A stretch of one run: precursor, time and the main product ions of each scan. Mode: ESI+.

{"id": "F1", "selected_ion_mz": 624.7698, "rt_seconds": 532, "mz": [622.0292,623.0336,540.0059,117.0915,137.1067,393.9674,477.9889,108.0878,558.0131,621.4216,415.9754,175.1357,215.1494,287.9453,413.9766,447.2922,115.0764], "ab": [1.000,0.208,0.066,0.042,0.033,0.028,0.028,0.028,0.027,0.025,0.024,0.023,0.022,0.022,0.021,0.021,0.020]}

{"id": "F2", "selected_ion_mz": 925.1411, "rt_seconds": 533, "mz": [925.1377,923.6274,233.1725,922.1525,291.2138,117.0897,175.1335,922.6586,204.1541,101.0956,99.0794,115.0756,923.1654,262.1942,872.6083,844.5977,873.1039,157.1240,176.1376,407.2988,873.5883,273.1837,277.1956,680.4588,331.2461,899.6030,921.9906,549.3589], "ab": [1.000,0.153,0.060,0.044,0.042,0.036,0.034,0.033,0.027,0.024,0.024,0.020,0.017,0.016,0.015,0.013,0.013,0.011,0.011,0.011,0.011,0.011,0.011,0.011,0.009,0.009,0.009,0.009]}

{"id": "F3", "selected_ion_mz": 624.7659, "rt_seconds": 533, "mz": [622.0289,623.0309,540.0038,108.0856,558.0163,477.9896,175.1310,413.9739,117.0896,455.9850,245.9351,247.9312,137.1068,393.9759,115.0758,233.1743,351.9554], "ab": [1.000,0.156,0.076,0.039,0.036,0.035,0.029,0.028,0.027,0.025,0.025,0.024,0.023,0.023,0.021,0.021,0.021]}

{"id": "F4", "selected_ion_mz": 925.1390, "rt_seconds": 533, "mz": [925.1371,923.6296,922.6594,175.1328,922.1556,117.0918,233.1745,115.0768,923.1528,291.2189,922.0176,99.0795,87.0455,157.1239,101.0955,204.1542,921.6318,108.0847,923.0897,215.1650,284.2078,320.2333,389.2537,621.4313,483.3438,563.3738,309.1964,629.4418], "ab": [1.000,0.148,0.067,0.054,0.052,0.046,0.037,0.029,0.025,0.024,0.023,0.021,0.020,0.017,0.013,0.012,0.012,0.011,0.011,0.010,0.009,0.009,0.009,0.009,0.009,0.009,0.009,0.009]}

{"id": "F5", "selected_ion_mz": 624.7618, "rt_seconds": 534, "mz": [622.0286,624.7591,623.0306,540.0060,117.0906,477.9881,245.9390,558.0161,108.0865,393.9713,331.9527,175.1328,233.1738,269.9366,212.9141,267.9406], "ab": [1.000,0.218,0.204,0.074,0.048,0.042,0.042,0.039,0.036,0.034,0.029,0.027,0.025,0.023,0.022,0.022]}

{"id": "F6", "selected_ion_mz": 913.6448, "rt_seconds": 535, "mz": [909.6143,273.1876,910.1127,117.0900,244.1667,447.2913,607.4048,302.2095,621.4166,505.3423,215.1453,186.1254,910.6097,99.0811,233.1785,795.5395,737.5019,115.0766,563.3843,266.1811,897.6134,723.4822,237.1586,175.1322,389.2554,101.0952,679.4620,839.5761], "ab": [1.000,0.955,0.839,0.837,0.786,0.714,0.685,0.659,0.655,0.582,0.567,0.563,0.562,0.554,0.510,0.506,0.482,0.452,0.452,0.442,0.425,0.419,0.415,0.391,0.389,0.379,0.377,0.371]}

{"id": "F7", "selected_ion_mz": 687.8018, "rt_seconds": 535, "mz": [687.7940,108.0862,117.0910,685.5255,233.1748,215.1495,447.2935,115.0759,175.1351,685.4510,137.1059,87.0439,429.2828,81.0340,273.1836,157.1223,389.2521,622.4249,166.1264,313.1976,302.2078,405.2483,185.1165,485.3502,226.1653,686.1420,685.8029,103.0760], "ab": [1.000,0.060,0.054,0.054,0.048,0.043,0.042,0.041,0.041,0.038,0.036,0.034,0.029,0.029,0.026,0.024,0.024,0.023,0.022,0.022,0.021,0.020,0.020,0.019,0.019,0.019,0.018,0.018]}

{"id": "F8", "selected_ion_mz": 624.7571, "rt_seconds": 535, "mz": [622.0293,624.7556,623.0330,540.0076,245.9357,558.0142,475.9939,393.9685,477.9893,108.0848,117.0923,455.9865,289.9432,331.9543,137.1069], "ab": [1.000,0.253,0.171,0.090,0.042,0.035,0.034,0.032,0.031,0.028,0.026,0.024,0.023,0.020,0.020]}

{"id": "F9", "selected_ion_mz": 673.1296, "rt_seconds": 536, "mz": [673.1203,117.0920,175.1337,108.0859,115.0749,233.1752,137.1064,99.0825,449.2729,215.1510,273.1880,333.1862,371.2429,671.4595,447.2904,671.1254,669.4886,669.5251,244.1648,291.2180,433.2739,316.2083,387.2341,453.2906,157.1065,166.1283,195.8025,133.0850], "ab": [1.000,0.125,0.082,0.075,0.059,0.056,0.055,0.051,0.047,0.045,0.041,0.040,0.040,0.037,0.036,0.035,0.035,0.034,0.033,0.031,0.031,0.029,0.027,0.027,0.026,0.026,0.026,0.025]}

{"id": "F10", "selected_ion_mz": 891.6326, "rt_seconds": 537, "mz": [244.1690,679.4616,273.1884,795.5394,505.3347,302.2100,117.0923,737.5013,563.3767,447.2923,186.1246,215.1464,888.1064,621.4221,389.2541,331.2182,175.1328,853.5850,99.0806,561.3589,619.4078,738.5089,272.1793,157.1236,115.0732,302.7083,360.2540,677.4468], "ab": [1.000,0.938,0.913,0.792,0.730,0.718,0.711,0.673,0.653,0.645,0.629,0.611,0.603,0.600,0.465,0.459,0.448,0.447,0.398,0.377,0.355,0.338,0.326,0.318,0.312,0.304,0.298,0.295]}

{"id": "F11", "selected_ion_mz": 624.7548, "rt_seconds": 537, "mz": [622.0305,624.7559,623.0317,540.0050,558.0188,393.9720,117.0915,477.9924,455.9868,186.1248], "ab": [1.000,0.337,0.140,0.058,0.038,0.034,0.029,0.026,0.021,0.020]}

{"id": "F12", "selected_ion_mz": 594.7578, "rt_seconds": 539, "mz": [117.0907,108.0866,175.1312,215.1494,389.2580,166.1266,233.1739,137.1063,447.2940,195.8047,563.3767,115.0765,186.1235,195.1470,81.0295,505.3316,196.1383,273.1893,99.0813,206.1416,503.3131,87.0430,411.3603,157.1180,244.1677,224.1638,214.1364,264.1815], "ab": [1.000,0.770,0.504,0.462,0.417,0.410,0.387,0.383,0.354,0.328,0.319,0.274,0.270,0.247,0.241,0.229,0.204,0.202,0.201,0.181,0.158,0.152,0.148,0.141,0.134,0.130,0.120,0.117]}

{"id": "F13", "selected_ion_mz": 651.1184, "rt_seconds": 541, "mz": [117.0902,175.1333,115.0763,137.1064,648.4398,108.0861,648.0994,233.1746,389.2480,186.1235,247.8310,395.2459,649.4337,267.1778,648.7670,375.2428,411.3568,157.1035,563.3746,215.1489,157.1187,460.3051,419.2657,99.0791,409.2643,482.3118,424.2704,649.0998], "ab": [1.000,0.795,0.565,0.484,0.394,0.389,0.389,0.342,0.320,0.314,0.305,0.276,0.255,0.239,0.207,0.206,0.201,0.191,0.188,0.187,0.172,0.172,0.167,0.164,0.160,0.160,0.152,0.152]}

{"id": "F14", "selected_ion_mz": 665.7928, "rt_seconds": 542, "mz": [117.0914,115.0747,233.1727,175.1322,157.1247,99.0797,417.2594,663.4419,447.2873,247.8281,101.0975,610.0760,662.7727,389.2527,504.3232,371.2427,137.1081,253.1608,563.3777,446.2846,233.8133,409.2680,244.1622,609.7443,609.4160,108.0869,496.3292,405.2508], "ab": [1.000,0.550,0.521,0.472,0.469,0.455,0.403,0.385,0.355,0.353,0.348,0.314,0.296,0.292,0.288,0.281,0.266,0.258,0.249,0.244,0.240,0.240,0.238,0.234,0.227,0.219,0.206,0.204]}

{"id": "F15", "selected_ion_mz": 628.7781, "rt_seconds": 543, "mz": [117.0900,108.0858,81.0314,625.0919,175.1337,215.1478,625.4304,137.1074,563.3782,433.2774,166.1288,233.1756,87.0452,186.1241,619.3984,101.0777,625.7568,115.0739,195.1480,157.1257,159.1213,255.1807,291.2180,447.2969,235.1579,505.3404,185.1166,224.1679], "ab": [1.000,0.960,0.544,0.536,0.530,0.485,0.446,0.422,0.401,0.387,0.382,0.363,0.361,0.356,0.339,0.316,0.308,0.294,0.292,0.284,0.270,0.265,0.265,0.249,0.220,0.220,0.207,0.199]}

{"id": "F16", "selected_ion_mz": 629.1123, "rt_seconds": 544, "mz": [117.0900,195.1502,175.1315,87.0432,108.0858,137.1063,166.1272,244.1676,215.1451,81.0315,447.2948,627.4220,99.0815,157.1218,115.0752,195.8039,186.1238,101.0948,505.3303,233.1734,389.2621,179.1151,161.1198,625.4216,229.8366,561.3651,191.1314,101.0787], "ab": [1.000,0.760,0.717,0.691,0.689,0.677,0.673,0.574,0.571,0.512,0.387,0.380,0.364,0.350,0.348,0.300,0.297,0.295,0.290,0.274,0.253,0.251,0.249,0.242,0.240,0.235,0.233,0.224]}

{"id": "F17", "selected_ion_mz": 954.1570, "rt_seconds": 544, "mz": [954.1584,952.6477,175.1336,117.0912,951.6771,951.1749,233.1767,952.1810,204.1541,950.6866,108.0875,951.7552,563.3829,115.0723,785.1924,901.6199,843.8793,224.1700,291.2190,737.4926,262.1929,277.1995,248.1818,485.3340,795.5259,445.2948,195.1520,465.3359], "ab": [1.000,0.169,0.066,0.055,0.044,0.040,0.035,0.030,0.025,0.023,0.022,0.019,0.017,0.017,0.017,0.016,0.016,0.015,0.015,0.014,0.013,0.013,0.013,0.012,0.012,0.012,0.011,0.011]}

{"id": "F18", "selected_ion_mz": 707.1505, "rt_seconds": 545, "mz": [707.1429,705.4911,117.0902,108.0857,137.1069,99.0800,133.0842,175.1359,233.1764,703.4805,186.1219,87.0427,273.1839,435.2658,447.2946,388.2388,206.1385,279.2043,680.4599,301.2005,204.1547,215.1519,561.3660,623.4017,166.1246,219.1577,705.1208,658.4519], "ab": [1.000,0.134,0.113,0.085,0.071,0.068,0.063,0.055,0.053,0.042,0.040,0.039,0.037,0.035,0.035,0.035,0.030,0.030,0.030,0.030,0.029,0.028,0.027,0.026,0.026,0.026,0.026,0.025]}

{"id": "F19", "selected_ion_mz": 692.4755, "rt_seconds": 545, "mz": [692.4686,233.1747,175.1373,108.0864,117.0891,137.1049,689.5299,99.0791,157.1204,81.0324,688.8001,561.3607,563.3749,679.4541,689.4865,447.2906,374.2332,420.2830,101.0972,689.1388,255.1614,487.3287,375.2412,681.4491,387.2423,371.2414,206.1451,565.3660], "ab": [1.000,0.100,0.082,0.078,0.077,0.060,0.057,0.053,0.049,0.047,0.043,0.037,0.034,0.034,0.034,0.033,0.031,0.031,0.029,0.029,0.028,0.028,0.028,0.027,0.027,0.026,0.025,0.025]}

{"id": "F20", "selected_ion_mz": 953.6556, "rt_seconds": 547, "mz": [953.6562,951.6830,951.1761,117.0908,175.1336,233.1820,302.2064,371.2393,447.3076,679.4673,737.5068,950.6578,901.6235,213.1094,677.4457,364.7812,248.1851,621.4183,797.5458,793.5147,563.3819,853.5846,215.1601,898.6450,262.2010,897.6188,87.0451,115.0713], "ab": [1.000,0.057,0.036,0.027,0.023,0.022,0.015,0.014,0.014,0.014,0.012,0.010,0.010,0.010,0.009,0.009,0.009,0.009,0.009,0.009,0.008,0.008,0.008,0.008,0.008,0.008,0.007,0.007]}

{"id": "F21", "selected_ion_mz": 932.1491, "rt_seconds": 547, "mz": [932.1460,930.6404,117.0918,929.1694,115.0749,929.6782,233.1735,929.6321,930.1484,157.1207,255.1865,99.0822,291.7172,175.1387,349.2593,87.0455,928.1595,320.2450,101.0946,262.1970,928.6633,291.2114,204.1542,505.3345,425.3177,161.1150,407.3019,911.6316], "ab": [1.000,0.242,0.037,0.037,0.034,0.030,0.028,0.025,0.025,0.023,0.022,0.020,0.018,0.017,0.017,0.017,0.014,0.014,0.013,0.013,0.013,0.011,0.011,0.011,0.011,0.010,0.010,0.010]}

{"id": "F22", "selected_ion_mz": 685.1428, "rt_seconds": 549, "mz": [683.4834,175.1340,117.0910,186.1228,629.4231,505.3389,115.0731,99.0800,682.1066,233.1743,101.0951,683.5404,682.7726,682.4656,629.0942,380.2515,81.0313,305.8753,679.4636,475.3000,215.1484,628.7672,409.2661,681.4362,562.3665,235.1599,665.4575,682.9777], "ab": [1.000,0.948,0.661,0.624,0.575,0.566,0.497,0.477,0.454,0.428,0.419,0.419,0.402,0.399,0.359,0.345,0.339,0.331,0.307,0.302,0.299,0.299,0.296,0.287,0.279,0.273,0.261,0.261]}

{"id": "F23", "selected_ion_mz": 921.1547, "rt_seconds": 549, "mz": [244.1657,273.1858,917.1167,737.5005,679.4582,505.3352,331.2245,302.2090,215.1443,447.2920,563.3770,117.0917,795.5387,621.4214,389.2638,99.0801,186.1233,175.1328,233.1742,917.6272,101.0955,853.5808,159.1367,157.1200,302.7075,360.2517,81.0314,115.0745], "ab": [1.000,0.918,0.750,0.677,0.651,0.639,0.609,0.603,0.602,0.598,0.587,0.572,0.566,0.562,0.518,0.514,0.494,0.484,0.429,0.378,0.369,0.353,0.344,0.342,0.335,0.311,0.298,0.287]}

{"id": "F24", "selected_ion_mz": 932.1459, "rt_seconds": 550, "mz": [932.1458,930.6382,929.1671,929.6723,930.1643,175.1343,117.0900,157.1245,99.0805,233.1736,204.1580,928.6688,622.4270,928.1447,563.3727,101.0955,262.1924,447.2911,159.1364,505.3353,795.5499,853.5820,929.9892,680.4634,291.2255,320.2403,226.1665,284.2082], "ab": [1.000,0.185,0.045,0.042,0.026,0.023,0.017,0.014,0.013,0.013,0.011,0.011,0.009,0.009,0.008,0.008,0.008,0.008,0.007,0.007,0.007,0.007,0.007,0.006,0.006,0.006,0.006,0.006]}

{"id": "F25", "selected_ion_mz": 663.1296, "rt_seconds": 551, "mz": [117.0911,195.8071,99.0802,186.1236,233.1751,87.0483,175.1343,108.0875,661.4737,115.0741,447.2986,273.1897,505.3318,137.1098,195.1452,607.3947,291.2171,621.4206,325.2175,660.4540,166.1258,244.1641,81.0346,204.1554,206.1395,274.8593,389.2483,644.1078], "ab": [1.000,0.654,0.506,0.506,0.461,0.452,0.449,0.446,0.422,0.395,0.376,0.337,0.337,0.310,0.277,0.271,0.262,0.262,0.250,0.241,0.235,0.232,0.211,0.190,0.190,0.187,0.187,0.187]}

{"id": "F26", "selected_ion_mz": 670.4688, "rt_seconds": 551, "mz": [117.0901,175.1329,115.0767,667.4436,233.1754,668.1052,99.0817,137.1052,668.4380,108.0849,447.2933,667.7798,157.1207,267.1746,247.8340,244.1646,424.2749,453.2920,262.8428,431.2817,511.3344,563.3837,505.3363,482.3148,305.8734,467.3127,409.7689,389.2505], "ab": [1.000,0.859,0.569,0.540,0.478,0.443,0.414,0.381,0.378,0.369,0.354,0.350,0.327,0.301,0.283,0.268,0.268,0.268,0.250,0.237,0.234,0.232,0.226,0.221,0.219,0.219,0.217,0.215]}

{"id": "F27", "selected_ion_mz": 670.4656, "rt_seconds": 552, "mz": [117.0912,175.1327,99.0820,667.7713,667.4319,233.1751,668.1040,81.0319,424.2723,409.2635,248.1636,215.1648,438.2837,237.1603,668.4498,244.1625,395.2473,467.3082,157.1215,166.1266,431.2875,438.8074,505.3324,257.8387,491.3248,108.0849,291.2154,389.2550], "ab": [1.000,0.514,0.330,0.330,0.312,0.280,0.259,0.250,0.239,0.207,0.202,0.193,0.193,0.192,0.192,0.177,0.177,0.177,0.174,0.172,0.172,0.164,0.164,0.163,0.158,0.156,0.156,0.156]}

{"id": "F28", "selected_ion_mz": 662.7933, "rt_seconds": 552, "mz": [175.1315,108.0852,137.1088,117.0903,215.1503,99.0808,233.1724,101.0975,115.0776,505.3333,166.1288,195.1520,81.0314,659.1193,273.1915,291.2143,628.0884,157.1179,234.1744,447.2945,244.1675,224.1704,302.2113,87.0427,243.1565,387.2294,389.2673,177.1219], "ab": [1.000,0.889,0.883,0.870,0.620,0.586,0.567,0.517,0.499,0.429,0.421,0.419,0.398,0.284,0.249,0.249,0.247,0.244,0.241,0.236,0.223,0.217,0.215,0.210,0.207,0.207,0.207,0.202]}

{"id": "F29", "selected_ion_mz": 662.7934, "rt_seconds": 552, "mz": [117.0910,175.1329,108.0862,137.1059,99.0814,233.1736,273.1873,166.1297,186.1250,195.1493,115.0741,244.1647,101.0972,215.1481,447.2895,195.8051,81.0316,157.1234,505.3315,331.2297,235.1590,130.0995,161.1167,419.2682,660.4587,389.2503,87.0409,302.2070], "ab": [1.000,0.718,0.702,0.478,0.424,0.366,0.320,0.315,0.282,0.282,0.276,0.271,0.256,0.235,0.224,0.218,0.213,0.209,0.193,0.183,0.169,0.143,0.138,0.138,0.138,0.137,0.133,0.125]}

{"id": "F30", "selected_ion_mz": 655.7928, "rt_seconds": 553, "mz": [117.0925,175.1356,233.1781,653.4306,653.1078,652.7651,431.2773,653.7684,186.1255,137.1053,215.1471,115.0749,157.1198,653.1622,99.0799,505.3364,108.0875,467.3094,166.1277,243.1585,157.1035,262.8413,518.3405,371.2439,81.0320,409.2643,563.3836,301.2003], "ab": [1.000,0.980,0.641,0.590,0.581,0.514,0.392,0.383,0.379,0.375,0.363,0.361,0.352,0.341,0.330,0.312,0.307,0.307,0.305,0.292,0.287,0.276,0.262,0.251,0.247,0.247,0.247,0.242]}

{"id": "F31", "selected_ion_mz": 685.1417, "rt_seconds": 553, "mz": [117.0917,629.0983,175.1319,629.4313,233.1731,389.2530,628.7636,244.1663,682.4457,447.2976,311.2026,682.1138,81.0298,115.0744,267.1744,683.4704,186.1257,505.3346,388.2454,87.0451,446.7819,247.8254,562.8665,157.1023,682.8000,248.1657,475.8105,347.2047], "ab": [1.000,0.917,0.763,0.708,0.598,0.557,0.537,0.496,0.474,0.449,0.446,0.446,0.441,0.441,0.421,0.421,0.402,0.383,0.366,0.347,0.342,0.333,0.328,0.314,0.311,0.309,0.303,0.300]}

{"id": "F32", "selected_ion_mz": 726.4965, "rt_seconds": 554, "mz": [726.4935,117.0904,722.8141,108.0859,99.0805,175.1326,87.0447,233.1788,724.4979,101.0959,723.4929,115.0738,157.1037,505.3340,621.4230,447.3022,722.4896,409.2629,609.3873,679.4691,438.7930,723.5461,389.2475,547.3458,176.1374,563.3629,81.0751,723.8401], "ab": [1.000,0.127,0.096,0.096,0.093,0.092,0.078,0.071,0.061,0.060,0.060,0.059,0.059,0.058,0.057,0.056,0.053,0.050,0.043,0.043,0.040,0.040,0.038,0.038,0.038,0.038,0.036,0.036]}

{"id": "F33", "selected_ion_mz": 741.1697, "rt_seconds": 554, "mz": [741.1658,739.5072,175.1312,737.4987,291.2185,115.0737,692.1318,195.1504,233.1743,166.1277,159.1346,447.2879,739.2554,133.0857,253.1647,273.1862,739.1833,247.8269,424.7696,215.1494,101.0955,247.1566,252.1600,117.0897,510.3080,161.1065,157.1216,331.2375], "ab": [1.000,0.083,0.059,0.056,0.052,0.051,0.045,0.044,0.041,0.039,0.038,0.031,0.030,0.029,0.028,0.028,0.028,0.026,0.026,0.024,0.024,0.023,0.022,0.021,0.021,0.020,0.019,0.019]}

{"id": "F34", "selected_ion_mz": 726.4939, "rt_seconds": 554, "mz": [726.4883,117.0919,724.8363,108.0854,723.4771,724.5002,233.1731,722.8121,115.0738,672.7817,175.1356,99.0781,722.4803,291.2154,101.0980,157.1195,677.4634,197.1171,87.0455,137.1040,195.1509,130.0989,496.3269,667.4235,722.1490,166.1296,533.3436,724.1364], "ab": [1.000,0.117,0.089,0.083,0.061,0.060,0.058,0.056,0.049,0.046,0.043,0.042,0.039,0.039,0.039,0.036,0.035,0.034,0.033,0.032,0.031,0.030,0.030,0.030,0.030,0.029,0.028,0.028]}

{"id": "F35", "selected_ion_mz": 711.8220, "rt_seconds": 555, "mz": [711.8165,708.1425,117.0916,175.1333,108.0857,99.0813,81.0315,101.0956,233.1742,157.1238,709.4782,663.1240,133.0860,707.8155,505.3583,402.2575,679.4545,593.3938,710.1612,446.2871,388.9287,663.4562,632.6732,709.5244,158.1231,219.1586,375.2551,159.1368], "ab": [1.000,0.142,0.141,0.140,0.126,0.107,0.091,0.088,0.086,0.083,0.082,0.066,0.059,0.059,0.056,0.053,0.053,0.052,0.052,0.050,0.048,0.047,0.044,0.043,0.043,0.043,0.043,0.042]}

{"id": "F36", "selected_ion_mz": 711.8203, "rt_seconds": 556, "mz": [711.8149,117.0928,99.0809,115.0754,708.1527,447.3008,233.1742,707.8087,708.4692,166.1319,663.1163,710.1522,677.4489,101.0992,389.2528,291.2165,101.0790,130.0996,329.2472,351.2175,653.4396,679.4786,223.1493,273.1826,664.4363,709.4767,692.1296,186.1278], "ab": [1.000,0.092,0.063,0.059,0.054,0.051,0.051,0.051,0.050,0.048,0.044,0.044,0.042,0.041,0.040,0.037,0.035,0.033,0.032,0.031,0.031,0.029,0.029,0.029,0.029,0.028,0.027,0.026]}

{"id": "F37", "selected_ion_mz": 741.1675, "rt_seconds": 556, "mz": [741.1672,117.0921,215.1487,101.0968,737.4786,739.5100,157.1228,87.0443,739.1298,737.5329,175.1356,186.1227,489.2998,108.0843,453.2752,89.0596,738.7593,233.1768,390.2654,687.4490,725.4648,679.4587,115.0745,145.1032,267.8349,99.0783,204.1529,439.2743], "ab": [1.000,0.087,0.052,0.050,0.047,0.047,0.046,0.045,0.043,0.039,0.038,0.038,0.037,0.035,0.033,0.033,0.032,0.030,0.029,0.029,0.029,0.027,0.027,0.027,0.026,0.026,0.025,0.025]}

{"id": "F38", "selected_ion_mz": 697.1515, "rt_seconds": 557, "mz": [117.0920,693.4691,233.1780,115.0766,215.1522,190.9008,175.1330,99.0799,137.1048,693.1401,621.4233,108.0862,693.7899,101.0941,229.8280,157.1277,81.0299,389.2470,87.0417,677.7882,177.1232,244.1560,549.3732,644.1093,506.3362,195.8051,605.3908,235.1580], "ab": [1.000,0.860,0.826,0.822,0.672,0.653,0.648,0.549,0.470,0.455,0.385,0.357,0.357,0.352,0.347,0.333,0.324,0.324,0.319,0.319,0.315,0.286,0.286,0.277,0.268,0.263,0.263,0.254]}

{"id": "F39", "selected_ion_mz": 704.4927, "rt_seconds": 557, "mz": [701.4617,117.0907,701.7972,648.4359,453.2901,247.8278,648.1001,389.2495,702.1291,591.3969,447.2947,598.3939,702.4626,511.3289,648.7743,621.4183,702.9783,233.1711,417.2748,518.3463,286.8563,563.3816,647.7726,702.8060,446.2935,273.1856,433.2755,226.1708], "ab": [1.000,0.697,0.697,0.505,0.389,0.381,0.378,0.336,0.286,0.283,0.264,0.264,0.239,0.236,0.233,0.231,0.228,0.219,0.217,0.211,0.203,0.203,0.200,0.197,0.189,0.186,0.178,0.175]}

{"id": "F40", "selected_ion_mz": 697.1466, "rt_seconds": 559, "mz": [697.1391,108.0859,137.1071,175.1322,117.0914,693.4734,233.1729,693.1386,302.2085,166.1273,89.0587,115.0753,195.1506,695.4601,505.3337,677.4494,679.4630,157.1235,103.0764,185.1179,81.0317,496.8274,695.1562,331.2076,693.8116,161.1217,349.2538,621.4301], "ab": [1.000,0.107,0.100,0.094,0.091,0.089,0.086,0.084,0.082,0.080,0.063,0.060,0.056,0.056,0.055,0.055,0.051,0.050,0.046,0.046,0.045,0.043,0.043,0.042,0.041,0.040,0.040,0.040]}

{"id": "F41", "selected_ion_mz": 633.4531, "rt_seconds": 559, "mz": [117.0918,629.7579,175.1346,108.0857,81.0317,447.2953,195.1486,630.0937,233.1721,215.1478,166.1261,137.1061,631.6607,563.3754,273.1897,195.8024,631.9207,157.1189,427.2986,115.0726,631.1774,621.4181,186.1244,291.2148,389.2520,630.9161,320.2362,631.4119], "ab": [1.000,0.955,0.777,0.618,0.605,0.603,0.572,0.551,0.542,0.539,0.482,0.416,0.376,0.352,0.331,0.307,0.304,0.292,0.292,0.277,0.277,0.265,0.262,0.253,0.253,0.244,0.241,0.241]}

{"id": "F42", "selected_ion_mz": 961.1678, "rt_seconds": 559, "mz": [961.1671,959.6572,959.1855,233.1744,117.0895,115.0732,958.6484,175.1321,958.1863,195.1491,99.0805,313.1930,291.2346,701.5067,958.6945,735.4929,234.1863,349.2573,881.6047,932.1528,853.6177,87.0438,957.7980,215.1617,853.2519,680.4547,881.1149,911.6574], "ab": [1.000,0.337,0.061,0.047,0.037,0.031,0.031,0.030,0.026,0.025,0.024,0.023,0.020,0.019,0.019,0.019,0.018,0.018,0.018,0.017,0.017,0.016,0.014,0.014,0.014,0.014,0.014,0.013]}

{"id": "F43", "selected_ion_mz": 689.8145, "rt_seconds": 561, "mz": [687.1262,117.0905,686.7849,687.4586,233.1749,115.0755,175.1340,108.0856,99.0787,687.7878,166.1246,679.4589,157.1259,81.0321,267.1749,598.3939,291.2251,511.3369,235.1611,247.8281,227.8090,101.0942,186.1269,686.4619,137.1057,431.2767,286.8597,431.7769], "ab": [1.000,0.941,0.755,0.523,0.492,0.424,0.423,0.377,0.365,0.337,0.287,0.261,0.257,0.249,0.233,0.226,0.225,0.202,0.201,0.201,0.199,0.196,0.188,0.163,0.156,0.153,0.151,0.140]}

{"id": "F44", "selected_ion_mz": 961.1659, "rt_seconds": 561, "mz": [961.1671,959.6591,958.6716,958.1809,175.1316,959.1813,115.0766,108.0859,157.1210,957.6956,738.5242,291.2151,233.1734,117.0909,204.1551,795.5480,621.4185,854.5901,447.2865,959.2642,679.4549,959.5433,954.2237,99.0800,665.4501,957.1841,258.1802,217.1800], "ab": [1.000,0.157,0.048,0.035,0.022,0.021,0.020,0.016,0.015,0.015,0.013,0.013,0.012,0.012,0.012,0.011,0.010,0.010,0.010,0.009,0.009,0.009,0.008,0.008,0.008,0.008,0.008,0.008]}

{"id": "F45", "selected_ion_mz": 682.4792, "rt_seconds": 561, "mz": [678.7961,117.0917,175.1347,215.1482,166.1267,108.0857,678.6918,115.0722,679.4554,628.7582,621.4357,233.1753,99.0790,186.1272,87.0422,273.1901,505.3280,81.0313,433.2770,560.3596,680.8038,680.4705,680.7712,268.8589,382.2711,629.0914,445.2739,663.1183], "ab": [1.000,0.985,0.886,0.881,0.791,0.712,0.697,0.607,0.607,0.577,0.532,0.503,0.483,0.463,0.458,0.438,0.438,0.413,0.398,0.398,0.383,0.368,0.368,0.353,0.343,0.323,0.319,0.319]}

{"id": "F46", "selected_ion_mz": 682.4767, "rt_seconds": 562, "mz": [117.0893,87.0436,115.0765,244.1687,108.0861,175.1349,678.7964,273.1869,505.3315,81.0310,679.4430,680.4679,130.0991,157.1026,447.3028,233.1779,195.1461,313.2008,234.8330,678.4631,101.0781,446.2979,291.2223,195.7997,662.7751,99.0820,503.3115,257.1675], "ab": [1.000,0.987,0.756,0.672,0.639,0.597,0.597,0.571,0.567,0.529,0.517,0.508,0.496,0.475,0.475,0.433,0.399,0.378,0.374,0.374,0.340,0.328,0.323,0.307,0.303,0.282,0.282,0.277]}

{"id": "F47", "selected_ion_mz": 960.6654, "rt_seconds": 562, "mz": [960.6628,958.1914,958.6943,99.0816,233.1721,117.0894,447.3004,621.4235,737.5035,331.2099,795.5361,175.1365,302.2086,389.2661,911.6288,679.4658,793.5342,320.7390,957.6659,157.1241,957.1730,953.3276,87.0433,223.1307,853.5690,912.6438,957.7135,775.8448], "ab": [1.000,0.040,0.030,0.020,0.019,0.017,0.014,0.013,0.012,0.009,0.009,0.009,0.008,0.008,0.007,0.007,0.007,0.007,0.007,0.006,0.006,0.006,0.006,0.006,0.006,0.006,0.006,0.005]}

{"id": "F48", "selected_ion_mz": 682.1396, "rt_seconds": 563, "mz": [108.0857,175.1318,678.4581,117.0910,137.1062,166.1269,678.8002,447.2896,81.0315,115.0743,101.0960,215.1506,678.9463,99.0807,244.1635,233.1726,679.4515,291.2221,621.4152,662.7861,87.0465,678.6926,678.1317,505.3347,563.3770,235.1626,389.2622,419.2541], "ab": [1.000,0.936,0.936,0.833,0.764,0.704,0.631,0.580,0.575,0.524,0.519,0.511,0.498,0.489,0.472,0.468,0.468,0.446,0.442,0.425,0.403,0.395,0.382,0.373,0.352,0.343,0.326,0.322]}

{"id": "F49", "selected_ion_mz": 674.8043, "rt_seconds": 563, "mz": [672.4443,117.0904,672.1143,672.7861,233.1753,175.1315,247.8332,115.0776,99.0821,673.1171,438.2843,409.2650,389.2509,186.1225,185.1170,157.1215,431.2737,437.2922,503.3195,621.4203,447.2995,101.0946,87.0455,547.3638,244.1623,505.3207,467.3075,166.1263], "ab": [1.000,0.929,0.763,0.710,0.657,0.642,0.539,0.485,0.429,0.382,0.370,0.358,0.355,0.352,0.340,0.334,0.328,0.325,0.323,0.323,0.320,0.314,0.290,0.290,0.260,0.257,0.240,0.237]}

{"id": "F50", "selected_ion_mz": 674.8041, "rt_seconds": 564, "mz": [672.4495,175.1342,672.1206,672.7783,117.0898,81.0303,673.1227,115.0751,108.0864,437.2771,233.1721,409.2675,99.0808,247.8362,101.0957,244.1646,409.7782,438.2885,157.1202,447.2914,489.3276,87.0448,325.2211,380.2501,195.1544,204.1526,186.1270,431.2750], "ab": [1.000,0.812,0.582,0.468,0.456,0.424,0.408,0.377,0.365,0.304,0.286,0.271,0.253,0.246,0.219,0.217,0.209,0.178,0.176,0.176,0.176,0.172,0.170,0.155,0.151,0.147,0.143,0.141]}

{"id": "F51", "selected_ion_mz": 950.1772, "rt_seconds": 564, "mz": [946.1398,175.1329,679.4700,273.1847,853.5800,331.2301,621.4234,244.1622,215.1481,117.0911,447.2902,737.4991,795.5493,505.3393,99.0805,302.7069,302.2057,946.6494,233.1753,563.3813,157.1214,389.2577,360.2514,186.1245,911.6310,115.0747,159.1382,101.0963], "ab": [1.000,0.988,0.919,0.852,0.852,0.814,0.805,0.802,0.796,0.783,0.783,0.755,0.755,0.737,0.728,0.725,0.718,0.712,0.709,0.684,0.666,0.666,0.656,0.638,0.628,0.480,0.477,0.421]}
